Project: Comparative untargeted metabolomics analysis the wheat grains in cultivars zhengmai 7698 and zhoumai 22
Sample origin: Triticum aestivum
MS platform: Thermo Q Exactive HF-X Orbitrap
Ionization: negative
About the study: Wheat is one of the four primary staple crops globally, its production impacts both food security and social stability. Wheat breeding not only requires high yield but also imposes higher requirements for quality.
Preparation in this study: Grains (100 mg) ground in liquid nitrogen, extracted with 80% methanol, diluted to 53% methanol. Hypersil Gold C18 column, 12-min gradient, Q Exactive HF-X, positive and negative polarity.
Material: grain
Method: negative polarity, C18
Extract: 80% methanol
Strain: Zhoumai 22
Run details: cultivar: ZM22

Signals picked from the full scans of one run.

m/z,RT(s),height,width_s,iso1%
577.1928,326,2.5e6,5,-
949.2988,326,2.5e6,5,49
615.2085,326,2.4e6,5,-
639.2500,326,1.9e6,3,-
621.1832,326,1.9e6,4,-
327.1238,326,1.7e6,3,-
409.1719,326,1.7e6,5,-
259.0726,326,1.6e6,3,-
243.1237,326,1.4e6,12,-
549.1988,326,1.3e6,2,-
194.9879,326,6.9e6,15,-
142.9916,326,5.2e6,32,-
208.9837,326,4.4e6,13,-
457.1719,326,3.6e6,12,-
421.1635,326,2.9e6,6,-
429.0994,326,2.6e6,5,-
369.1345,326,2.4e6,5,-
206.0819,326,2.2e6,3,-
511.2395,326,2.1e6,9,-
528.1990,326,2.1e6,6,-
221.0452,326,1.8e6,3,-
799.2325,326,1.5e6,4,-
691.1890,327,9.6e6,5,41
323.1256,327,8.0e6,3,16
212.9977,327,6.8e6,15,-
501.1617,327,4.7e6,9,27
570.1736,327,4.3e6,5,-
533.1670,327,4.2e6,5,32
131.0702,327,3.1e6,5,-
579.1727,327,2.4e6,8,-
721.2372,327,2.3e6,4,-
411.1877,327,1.8e6,5,-
561.2195,327,1.6e6,8,-
509.1308,327,1.3e6,4,-
595.2039,327,9.0e6,6,32
434.1071,327,7.4e6,4,19
159.0654,327,5.7e6,5,-
579.2090,327,5.5e6,3,32
385.1869,327,5.0e6,5,-
590.2100,327,3.6e6,5,27
180.9914,327,2.9e6,12,-
142.0652,327,2.9e6,5,-
611.2566,327,2.6e6,5,-
227.0923,327,2.6e6,8,-
443.1568,327,2.6e6,6,-
467.1772,327,2.5e6,7,-
371.1345,327,2.3e6,5,-
385.0934,327,2.3e6,3,-
554.1782,327,2.2e6,6,-
115.0389,327,2.2e6,3,-
268.0808,327,1.8e6,4,-
272.9805,327,1.7e6,25,-
1347.4178,327,1.6e6,3,-
265.0302,327,1.6e6,11,-
537.1255,327,1.6e6,3,-
336.1092,327,1.4e6,3,-
595.3335,327,1.4e6,6,-
807.3094,327,1.4e6,4,-
789.2614,327,1.3e6,3,-
315.1072,327,1.3e6,4,-
427.1975,328,8.2e6,8,31
152.9960,328,5.1e6,48,-
491.1932,328,3.7e6,5,32
481.1378,328,3.6e6,7,-
363.1665,328,3.5e6,6,-
250.0721,328,2.7e6,5,-
759.2519,328,2.4e6,8,-
753.2257,328,2.2e6,11,-
437.1437,328,2.1e6,8,-
733.1995,328,2.0e6,9,-
267.0874,328,1.9e6,11,-
471.1871,328,1.8e6,4,-
402.1318,328,1.6e6,3,-
205.1230,328,1.6e6,9,-
769.2227,328,1.6e6,2,-
523.2200,328,1.6e6,2,-
535.1453,328,1.6e6,15,-
643.1998,328,1.5e6,4,-
529.0967,328,1.4e6,3,-
226.9945,328,9.5e6,22,-
281.1396,328,5.1e6,5,-
473.2034,328,3.5e6,13,-
334.1510,328,3.1e6,5,-
465.1980,328,2.6e6,11,-
423.1504,328,2.5e6,4,-
377.0990,328,2.0e6,4,-
1317.4078,328,1.8e6,4,-
335.1351,328,1.6e6,7,-
433.2089,329,9.3e6,13,27
241.0103,329,8.9e6,23,-
521.2038,329,4.2e6,8,-
479.1227,329,3.3e6,5,-
359.1502,329,3.1e6,9,-
537.1613,329,3.0e6,6,-
383.1138,329,2.9e6,5,-
609.1478,329,2.5e6,4,-
507.1508,329,2.2e6,6,-
591.2324,329,2.0e6,5,-
933.3061,329,2.0e6,5,-
237.0807,329,1.9e6,2,-
524.2368,329,1.4e6,2,-
367.1761,329,1.4e6,3,-
442.2452,329,1.3e6,5,-
249.0616,330,6.7e6,5,-
283.0860,330,3.7e6,5,-
357.1555,330,2.4e6,10,-
171.0063,330,2.0e6,55,-
407.2537,330,1.8e6,10,-
207.0077,330,1.7e6,27,-
267.0724,330,7.0e6,5,-
905.2340,330,2.8e6,5,-
487.1054,330,2.0e6,3,-
215.0131,330,1.9e6,39,-
531.2453,330,1.9e6,14,-
511.1440,330,1.8e6,4,-
333.1095,330,1.7e6,4,-
449.1480,330,1.6e6,6,-
297.1012,330,1.6e6,3,-
693.2052,330,1.3e6,3,-
637.1783,331,6.3e6,5,26
225.1130,331,4.1e6,5,-
845.2516,331,3.6e6,4,43
743.2566,331,3.4e6,6,37
775.2827,331,3.0e6,6,41
817.2945,331,2.7e6,5,-
691.2345,331,2.3e6,4,-
319.0941,331,2.1e6,6,-
393.2763,331,1.7e6,4,-
521.0893,331,1.5e6,2,-
805.2940,331,6.0e6,5,47
161.0812,331,5.5e6,5,-
181.0502,331,3.8e6,5,-
241.1193,331,3.5e6,5,-
479.2139,331,3.1e6,11,-
529.2295,331,2.2e6,6,-
707.2580,331,1.6e6,5,-
343.1193,331,1.5e6,2,-
745.2721,331,1.4e6,4,-
1121.3354,331,1.3e6,6,-
130.0863,332,8.7e6,5,-
211.0972,332,4.7e6,5,-
299.0141,332,4.0e6,73,-
233.0038,332,3.9e6,52,-
227.1287,332,3.7e6,8,-
331.0210,332,3.4e6,60,-
223.0974,332,3.3e6,5,-
615.1703,332,3.0e6,5,-
200.9973,332,2.4e6,64,-
847.3042,332,2.1e6,5,-
247.0195,332,2.0e6,43,-
1213.3603,332,2.0e6,4,-
803.2786,332,1.8e6,5,-
341.0666,332,1.7e6,8,-
238.0696,332,1.7e6,3,-
137.0010,332,1.7e6,26,-
781.2213,332,1.6e6,5,-
381.1922,332,1.6e6,3,-
197.0426,332,1.6e6,5,-
203.0920,332,1.5e6,3,-
471.1506,332,1.4e6,9,-
563.1776,333,8.1e6,5,31
365.1820,333,7.7e6,5,-
136.0156,333,7.5e6,5,-
577.1571,333,7.2e6,5,29
162.9977,333,6.7e6,18,-
319.0857,333,5.1e6,4,-
245.0932,333,4.8e6,5,-
409.2827,333,4.0e6,6,-
113.0597,333,3.9e6,4,-
745.2357,333,3.9e6,5,42
433.1509,333,3.7e6,6,-
451.0677,333,2.7e6,9,-
501.1975,333,2.2e6,4,-
305.1240,333,2.1e6,4,-
281.0254,333,1.9e6,31,-
230.1397,333,1.9e6,3,-
247.1186,333,1.6e6,6,-
163.0393,333,7.1e6,5,-
250.9949,333,6.9e6,12,-
237.0407,333,6.2e6,8,-
387.1094,333,3.3e6,6,-
251.0925,333,2.4e6,4,-
641.2254,333,1.9e6,4,-
207.1024,333,1.5e6,4,-
425.1438,333,1.4e6,6,-
537.1810,333,1.4e6,4,-
399.0969,334,6.7e6,5,-
268.0807,334,4.2e6,5,-
409.0759,334,3.9e6,4,-
119.0491,334,3.0e6,5,-
206.0819,334,2.6e6,5,-
228.0875,334,2.5e6,5,-
428.1563,334,2.3e6,4,-
585.1602,334,1.6e6,3,-
691.2644,334,1.5e6,7,-
210.0769,334,1.5e6,4,-
931.2892,334,1.5e6,5,-
773.2661,334,1.4e6,6,-
559.2033,334,1.4e6,3,-
481.2298,334,1.4e6,6,-
221.0453,334,5.7e6,5,-
715.2255,334,5.6e6,5,45
280.0828,334,4.3e6,4,-
134.0363,334,3.4e6,5,-
271.0207,334,3.2e6,37,-
378.1771,334,3.1e6,6,-
178.0265,334,2.9e6,5,-
491.1202,334,2.7e6,5,-
363.1303,334,1.9e6,6,-
133.0285,334,1.9e6,5,-
164.0709,334,1.8e6,11,-
151.1120,334,1.6e6,4,-
291.1451,334,1.5e6,3,-
595.3234,334,1.5e6,8,-
302.0648,334,1.5e6,3,-
159.0059,334,1.3e6,42,-
147.0806,335,9.0e6,4,-
165.0913,335,6.5e6,4,-
158.0815,335,6.2e6,6,-
401.0877,335,3.4e6,5,-
223.0194,335,3.0e6,35,-
195.0071,335,2.6e6,28,-
354.1018,335,2.4e6,4,-
214.1082,335,2.4e6,9,-
234.9834,335,2.2e6,9,-
521.1306,335,1.9e6,4,-
173.0965,335,1.4e6,3,-
151.0756,335,1.3e6,3,-
623.1627,336,7.2e6,5,33
593.1522,336,5.8e6,4,26
357.0983,336,5.2e6,6,-
471.1848,336,5.1e6,5,-
771.2519,336,5.1e6,5,40
385.0936,336,4.1e6,5,-
685.2158,336,3.8e6,5,-
429.2134,336,3.4e6,15,-
423.1880,336,3.4e6,5,-
1155.3945,336,3.2e6,5,53
727.2618,336,2.1e6,6,-
705.2424,336,2.1e6,8,-
387.2028,336,2.0e6,10,-
1139.3614,336,1.9e6,4,-
735.2157,336,1.9e6,7,-
125.0597,336,1.8e6,4,-
149.0599,336,1.8e6,4,-
1273.3823,336,1.6e6,4,-
567.1879,336,1.6e6,4,-
175.0757,336,1.5e6,4,-
389.0835,336,1.4e6,2,-
629.2252,336,1.3e6,4,-
391.2711,336,9.3e6,8,22
437.2762,336,7.9e6,9,24
741.2413,336,7.5e6,5,40
257.0046,336,5.1e6,49,-
174.9977,336,4.2e6,17,-
981.2656,336,4.0e6,4,50
597.3398,336,3.8e6,6,40
417.1198,336,3.4e6,6,-
613.1547,336,3.2e6,4,-
613.3350,336,2.7e6,7,-
519.1513,336,2.6e6,4,-
627.2084,336,2.0e6,5,-
809.2652,336,2.0e6,4,-
1109.3502,336,2.0e6,5,-
657.2200,336,1.9e6,4,-
207.0658,336,1.9e6,4,-
571.3242,336,1.8e6,5,-
239.1399,336,1.6e6,12,-
1327.3922,337,3.7e6,6,71
469.1704,337,2.9e6,8,-
965.3094,337,2.4e6,6,-
204.0662,337,2.3e6,4,-
405.2511,337,2.1e6,17,-
335.1715,337,2.1e6,5,-
392.1716,337,2.0e6,4,-
439.1829,337,1.9e6,4,-
269.1397,337,1.9e6,5,-
657.3252,337,1.6e6,5,-
471.1280,337,1.6e6,3,-
159.0655,337,4.8e6,5,-
437.1669,337,4.5e6,5,-
215.0922,337,2.7e6,6,-
192.0661,337,2.2e6,4,-
757.2722,337,2.2e6,5,-
283.1187,337,1.9e6,15,-
493.2295,337,1.6e6,8,-
929.2735,337,1.5e6,2,-
407.2671,337,1.3e6,5,-
597.1987,338,3.9e6,6,37
517.1388,338,3.5e6,5,-
443.1928,338,2.9e6,9,-
401.1244,338,2.5e6,6,-
643.2401,338,2.4e6,13,-
383.1137,338,2.1e6,5,-
425.2663,338,2.0e6,25,-
447.1667,338,1.7e6,4,-
583.2194,338,1.6e6,6,-
769.2365,338,1.6e6,2,-
641.3306,338,1.5e6,4,-
179.0346,338,1.5e6,5,-
446.2766,338,1.5e6,15,-
441.1173,338,5.0e6,5,-
371.1140,338,3.7e6,6,-
435.2608,338,2.7e6,14,-
329.1397,338,2.6e6,4,-
502.2663,338,1.9e6,9,-
711.2301,338,1.4e6,4,-
755.2572,338,1.4e6,3,-
273.1346,338,1.3e6,4,-
467.1538,339,7.1e6,5,21
371.1349,339,6.5e6,5,21
175.1122,339,3.7e6,5,-
236.9792,339,3.7e6,15,-
195.0632,339,3.1e6,4,-
421.1488,339,2.4e6,4,-
625.1933,339,2.2e6,6,-
223.1450,339,2.1e6,12,-
162.0315,339,1.3e6,3,-
273.0168,340,8.1e6,30,-
441.1768,340,4.9e6,5,-
389.2447,340,4.4e6,5,-
255.0260,340,3.7e6,31,-
319.1400,340,3.5e6,4,-
169.0073,340,3.4e6,22,-
353.1032,340,3.0e6,5,-
317.1607,340,3.0e6,6,-
485.1669,340,3.0e6,5,-
177.0551,340,2.7e6,5,-
147.0443,340,2.3e6,5,-
613.2301,340,2.2e6,6,-
435.1878,340,2.1e6,4,-
311.1177,340,2.1e6,4,-
343.0825,340,2.1e6,5,-
575.2716,340,1.7e6,3,-
1011.3524,340,1.6e6,4,-
193.1229,340,1.4e6,2,-
579.3395,340,8.9e6,7,30
274.9953,340,5.1e6,51,-
599.3559,340,4.1e6,5,38
327.1241,340,4.0e6,5,-
623.3294,340,3.9e6,7,-
132.9896,340,3.3e6,51,-
407.2538,340,2.6e6,11,-
981.3403,340,2.5e6,5,51
557.3452,340,2.2e6,5,-
157.0862,340,1.9e6,4,-
785.3827,340,1.4e6,4,-
154.9917,341,7.0e6,32,-
317.0046,341,5.2e6,71,-
301.0108,341,4.9e6,50,-
188.9972,341,4.4e6,33,-
207.0047,341,3.4e6,21,-
495.2452,341,3.3e6,6,-
165.0550,341,3.0e6,4,-
427.1591,341,2.7e6,4,-
809.3038,341,2.7e6,7,45
199.0583,341,2.6e6,4,-
175.0395,341,2.6e6,5,-
699.3810,341,2.3e6,9,-
595.1824,341,2.3e6,5,-
777.2261,341,2.2e6,8,-
147.0054,341,2.1e6,36,-
581.2043,341,2.0e6,9,-
443.1149,341,1.9e6,4,-
160.0396,341,1.8e6,3,-
313.0315,341,1.6e6,33,-
693.3345,341,1.5e6,15,-
345.0378,341,1.4e6,21,-
333.0594,341,1.3e6,2,-
537.3294,341,9.6e6,11,34
116.9946,341,9.3e6,48,-
170.9867,341,8.3e6,57,-
217.1079,341,7.9e6,4,-
202.9931,341,5.0e6,49,-
265.0719,341,4.8e6,5,-
329.1232,341,3.1e6,8,-
361.2237,341,3.1e6,10,-
583.3342,341,3.1e6,5,-
641.2260,341,3.0e6,5,-
603.3009,341,2.8e6,7,-
198.9820,341,2.7e6,20,-
373.2493,341,2.7e6,6,-
239.0900,341,2.3e6,4,-
284.9809,341,2.1e6,40,-
451.1591,341,1.8e6,3,-
547.2768,341,1.8e6,17,-
246.9834,341,1.8e6,24,-
431.3132,341,1.7e6,9,-
287.0537,341,1.4e6,4,-
837.2994,341,1.3e6,3,-
301.0720,342,8.6e6,5,-
429.1770,342,7.3e6,5,19
499.1828,342,4.1e6,5,-
137.0962,342,3.5e6,5,-
273.0353,342,2.1e6,4,-
591.2458,342,2.1e6,7,-
181.0864,342,2.1e6,6,-
433.1333,342,2.1e6,5,-
435.2249,342,1.5e6,21,-
251.0537,342,1.4e6,3,-
